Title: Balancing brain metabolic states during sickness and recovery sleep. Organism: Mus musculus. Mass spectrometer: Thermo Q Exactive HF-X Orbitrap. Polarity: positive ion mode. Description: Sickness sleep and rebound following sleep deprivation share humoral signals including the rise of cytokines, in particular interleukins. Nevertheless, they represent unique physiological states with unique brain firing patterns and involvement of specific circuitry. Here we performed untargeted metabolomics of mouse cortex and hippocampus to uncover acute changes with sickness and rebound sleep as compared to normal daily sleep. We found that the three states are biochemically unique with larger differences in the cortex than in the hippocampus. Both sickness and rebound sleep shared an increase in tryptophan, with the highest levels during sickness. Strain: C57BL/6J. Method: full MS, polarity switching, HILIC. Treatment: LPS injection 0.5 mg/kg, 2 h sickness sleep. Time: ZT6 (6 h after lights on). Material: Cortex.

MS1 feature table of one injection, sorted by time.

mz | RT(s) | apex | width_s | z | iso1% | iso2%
423.182 | 449 | 1.0e6 | 36 | - | - | -
116.074 | 449 | 7.3e5 | 8 | - | - | -
391.960 | 449 | 3.8e5 | 31 | 1 | 30 | -
445.164 | 449 | 2.7e5 | 26 | - | - | -
192.065 | 450 | 5.4e5 | 10 | - | - | -
124.087 | 451 | 4.8e6 | 15 | - | - | -
125.071 | 451 | 2.8e6 | 28 | - | - | -
224.128 | 451 | 2.7e6 | 86 | - | - | -
212.104 | 451 | 2.9e5 | 16 | - | - | -
284.099 | 452 | 5.9e6 | 5 | - | - | -
228.086 | 452 | 2.6e5 | 9 | - | - | -
199.037 | 453 | 1.2e6 | 9 | - | - | -
313.983 | 453 | 4.1e5 | 17 | - | - | -
122.081 | 454 | 3.7e6 | 9 | - | - | -
182.081 | 454 | 1.1e6 | 3 | - | - | -
162.128 | 454 | 1.1e6 | 8 | - | - | -
786.163 | 454 | 3.2e5 | 8 | - | - | -
128.107 | 455 | 4.7e6 | 11 | - | - | -
247.165 | 455 | 3.3e6 | 10 | 1 | 10 | -
203.053 | 455 | 1.5e6 | 10 | - | - | -
306.081 | 455 | 5.8e5 | 10 | - | - | -
145.099 | 455 | 3.9e5 | 3 | - | - | -
84.081 | 455 | 2.8e5 | 9 | - | - | -
204.098 | 455 | 2.7e5 | 11 | - | - | -
228.108 | 455 | 2.5e5 | 10 | - | - | -
189.123 | 457 | 3.1e6 | 9 | 1 | 8 | -
218.110 | 457 | 3.9e5 | 55 | - | - | -
130.067 | 457 | 3.4e5 | 7 | - | - | -
158.092 | 457 | 2.5e5 | 7 | - | - | -
165.054 | 458 | 1.5e6 | 3 | - | - | -
180.087 | 458 | 5.8e5 | 15 | - | - | -
247.129 | 458 | 4.3e5 | 11 | - | - | -
190.082 | 458 | 3.8e5 | 10 | - | - | -
464.143 | 458 | 2.5e5 | 115 | - | - | -
136.076 | 459 | 4.5e6 | 5 | - | - | -
124.087 | 459 | 4.2e6 | 8 | - | - | -
167.061 | 459 | 4.0e6 | 5 | - | - | -
162.116 | 459 | 3.4e6 | 11 | 1 | 11 | 29
198.097 | 459 | 9.9e5 | 12 | - | - | -
143.082 | 459 | 8.9e5 | 11 | - | - | -
219.174 | 459 | 5.2e5 | 207 | - | - | -
127.039 | 459 | 3.3e5 | 12 | - | - | -
125.051 | 460 | 3.0e6 | 5 | - | - | -
85.028 | 460 | 5.5e5 | 12 | - | - | -
101.071 | 460 | 4.5e5 | 48 | - | - | -
133.061 | 460 | 3.9e5 | 11 | - | - | -
166.107 | 460 | 2.6e5 | 56 | - | - | -
191.105 | 461 | 3.8e6 | 5 | - | - | -
102.091 | 461 | 2.0e6 | 10 | - | - | -
103.039 | 461 | 1.0e6 | 10 | - | - | -
202.180 | 461 | 8.5e5 | 29 | 1 | 22 | -
430.138 | 461 | 7.2e5 | 8 | - | - | -
212.122 | 461 | 6.8e5 | 12 | - | - | -
220.182 | 461 | 4.3e5 | 7 | - | - | -
105.033 | 461 | 2.8e5 | 112 | - | - | -
140.011 | 461 | 2.8e5 | 14 | - | - | -
350.121 | 461 | 2.5e5 | 14 | - | - | -
98.984 | 462 | 2.2e6 | 10 | - | - | -
192.113 | 462 | 6.6e5 | 14 | - | - | -
182.085 | 462 | 5.3e5 | 8 | - | - | -
428.131 | 462 | 5.2e5 | 9 | - | - | -
173.021 | 462 | 4.9e5 | 10 | - | - | -
219.134 | 462 | 4.2e5 | 8 | - | - | -
129.127 | 462 | 2.8e5 | 32 | - | - | -
113.096 | 462 | 2.6e5 | 27 | - | - | -
182.061 | 462 | 2.6e5 | 10 | - | - | -
161.075 | 462 | 2.3e5 | 8 | - | - | -
123.044 | 463 | 3.4e6 | 10 | 1 | 8 | -
91.054 | 463 | 1.8e6 | 19 | - | - | -
98.078 | 463 | 1.6e6 | 10 | 1 | 11 | -
149.051 | 463 | 1.5e6 | 10 | - | - | -
147.044 | 463 | 1.4e6 | 10 | 1 | 15 | -
269.039 | 463 | 1.3e6 | 10 | - | - | -
438.158 | 463 | 1.1e6 | 9 | - | - | -
95.049 | 463 | 7.6e5 | 11 | - | - | -
275.135 | 463 | 7.1e5 | 10 | - | - | -
97.056 | 463 | 6.6e5 | 10 | - | - | -
162.102 | 463 | 6.0e5 | 8 | - | - | -
375.189 | 463 | 5.6e5 | 8 | - | - | -
395.175 | 463 | 3.7e5 | 11 | - | - | -
137.060 | 463 | 3.6e5 | 6 | - | - | -
365.161 | 463 | 2.7e5 | 7 | - | - | -
129.064 | 463 | 2.5e5 | 11 | - | - | -
144.065 | 464 | 5.7e6 | 9 | 1 | 7 | -
130.068 | 464 | 5.4e6 | 10 | - | - | -
127.076 | 464 | 2.8e6 | 9 | - | - | -
156.074 | 464 | 2.3e6 | 10 | - | - | -
121.056 | 464 | 1.6e6 | 10 | - | - | -
119.049 | 464 | 1.4e6 | 10 | 1 | 10 | -
101.069 | 464 | 1.1e6 | 10 | - | - | -
93.061 | 464 | 9.6e5 | 10 | - | - | -
144.096 | 464 | 9.3e5 | 9 | - | - | -
84.044 | 464 | 8.9e5 | 9 | - | - | -
403.196 | 464 | 7.4e5 | 10 | - | - | -
194.113 | 464 | 5.9e5 | 10 | - | - | -
429.088 | 464 | 4.5e5 | 35 | - | - | -
393.168 | 464 | 4.4e5 | 10 | - | - | -
139.112 | 464 | 4.1e5 | 143 | - | - | -
373.182 | 464 | 4.0e5 | 7 | - | - | -
325.035 | 464 | 3.6e5 | 9 | - | - | -
120.072 | 464 | 3.1e5 | 10 | - | - | -
270.085 | 464 | 2.7e5 | 10 | - | - | -
162.090 | 464 | 2.6e5 | 9 | - | - | -
183.078 | 464 | 2.5e5 | 16 | - | - | -
160.150 | 464 | 2.5e5 | 10 | - | - | -
177.091 | 464 | 2.4e5 | 14 | - | - | -
93.070 | 464 | 2.4e5 | 18 | - | - | -
195.102 | 464 | 2.4e5 | 28 | - | - | -
173.081 | 466 | 1.3e6 | 40 | - | - | -
215.164 | 466 | 6.6e5 | 209 | - | - | -
115.087 | 466 | 6.4e5 | 10 | - | - | -
191.111 | 466 | 4.0e5 | 12 | - | - | -
155.070 | 466 | 3.9e5 | 61 | - | - | -
121.065 | 466 | 3.8e5 | 12 | - | - | -
383.209 | 466 | 3.6e5 | 9 | - | - | -
222.112 | 466 | 3.4e5 | 52 | - | - | -
118.065 | 466 | 3.4e5 | 16 | - | - | -
226.107 | 466 | 3.4e5 | 36 | - | - | -
184.069 | 466 | 2.5e5 | 8 | - | - | -
214.099 | 467 | 1.3e6 | 162 | - | - | -
192.087 | 467 | 7.1e5 | 12 | - | - | -
279.118 | 467 | 4.0e5 | 18 | - | - | -
538.162 | 467 | 3.5e5 | 85 | - | - | -
172.067 | 468 | 3.7e6 | 5 | - | - | -
276.144 | 468 | 3.1e6 | 10 | 1 | 13 | -
212.101 | 468 | 1.4e6 | 50 | - | - | -
315.158 | 468 | 6.8e5 | 51 | - | - | -
146.121 | 468 | 5.2e5 | 7 | - | - | -
87.044 | 468 | 4.1e5 | 12 | - | - | -
146.114 | 468 | 3.7e5 | 8 | - | - | -
146.131 | 468 | 3.5e5 | 15 | - | - | -
145.087 | 468 | 2.4e5 | 12 | - | - | -
236.073 | 468 | 2.4e5 | 19 | - | - | -
213.092 | 469 | 5.4e5 | 55 | - | - | -
344.091 | 469 | 4.2e5 | 10 | - | - | -
146.104 | 469 | 2.9e5 | 9 | - | - | -
235.080 | 469 | 2.7e5 | 77 | - | - | -
172.067 | 470 | 4.8e6 | 6 | - | - | -
166.053 | 470 | 1.7e6 | 9 | - | - | -
212.090 | 470 | 1.4e6 | 33 | - | - | -
154.043 | 470 | 2.7e5 | 8 | - | - | -
124.087 | 471 | 5.1e6 | 10 | - | - | -
128.107 | 471 | 4.7e6 | 56 | - | - | -
135.102 | 471 | 3.1e6 | 20 | - | - | -
172.170 | 471 | 9.1e5 | 24 | - | - | -
194.117 | 471 | 9.0e5 | 193 | - | - | -
250.051 | 471 | 8.0e5 | 77 | - | - | -
144.102 | 471 | 4.6e5 | 10 | - | - | -
262.128 | 471 | 3.9e5 | 12 | - | - | -
234.077 | 472 | 3.3e6 | 77 | - | - | -
192.050 | 472 | 3.3e6 | 28 | - | - | -
175.108 | 472 | 1.8e6 | 3 | - | - | -
122.084 | 472 | 5.4e5 | 8 | - | - | -
171.096 | 472 | 3.6e5 | 11 | - | - | -
104.079 | 472 | 2.8e5 | 31 | - | - | -
195.123 | 473 | 3.7e5 | 61 | - | - | -
176.971 | 475 | 2.5e6 | 16 | - | - | -
212.069 | 475 | 8.2e5 | 29 | - | - | -
124.087 | 477 | 4.7e6 | 15 | - | - | -
217.155 | 477 | 7.8e5 | 10 | - | - | -
170.092 | 478 | 5.0e6 | 43 | - | - | -
205.068 | 478 | 4.4e6 | 8 | 1 | 5 | -
125.071 | 478 | 2.1e6 | 5 | - | - | -
86.060 | 478 | 1.6e6 | 67 | - | - | -
90.091 | 478 | 7.8e5 | 17 | - | - | -
246.145 | 478 | 5.5e5 | 9 | - | - | -
192.050 | 479 | 4.1e6 | 9 | - | - | -
183.086 | 479 | 3.6e6 | 9 | 1 | 4 | -
200.113 | 479 | 9.7e5 | 9 | - | - | -
129.055 | 479 | 7.9e5 | 9 | - | - | -
147.065 | 479 | 6.1e5 | 6 | - | - | -
111.044 | 479 | 5.1e5 | 11 | - | - | -
165.076 | 479 | 4.8e5 | 9 | - | - | -
378.150 | 479 | 3.8e5 | 10 | - | - | -
358.170 | 479 | 3.1e5 | 9 | - | - | -
70.065 | 479 | 2.9e5 | 11 | - | - | -
400.132 | 479 | 2.4e5 | 9 | - | - | -
342.202 | 479 | 2.3e5 | 29 | - | - | -
83.049 | 479 | 2.3e5 | 12 | - | - | -
146.980 | 480 | 8.6e5 | 77 | - | - | -
277.089 | 480 | 3.6e5 | 9 | - | - | -
282.119 | 481 | 3.5e6 | 11 | 1 | 12 | -
130.159 | 481 | 2.0e6 | 27 | - | - | -
248.113 | 481 | 1.1e6 | 10 | 1 | 13 | -
180.087 | 481 | 6.7e5 | 11 | - | - | -
150.077 | 481 | 4.8e5 | 10 | - | - | -
272.134 | 481 | 3.9e5 | 9 | - | - | -
423.182 | 483 | 1.0e6 | 29 | 1 | 14 | -
220.190 | 484 | 2.8e5 | 16 | - | - | -
176.971 | 485 | 2.1e6 | 7 | - | - | -
641.201 | 485 | 7.2e5 | 8 | 1 | 23 | -
543.182 | 485 | 6.9e5 | 12 | - | - | -
350.101 | 485 | 5.5e5 | 11 | - | - | -
197.044 | 485 | 5.2e5 | 10 | - | - | -
232.081 | 485 | 2.6e5 | 10 | - | - | -
413.176 | 486 | 2.2e6 | 11 | 1 | 20 | -
322.106 | 486 | 2.0e6 | 11 | 1 | 12 | -
348.069 | 486 | 1.4e6 | 12 | 1 | 12 | 6
121.028 | 486 | 9.9e5 | 11 | - | - | -
256.081 | 486 | 6.4e5 | 10 | 1 | 13 | -
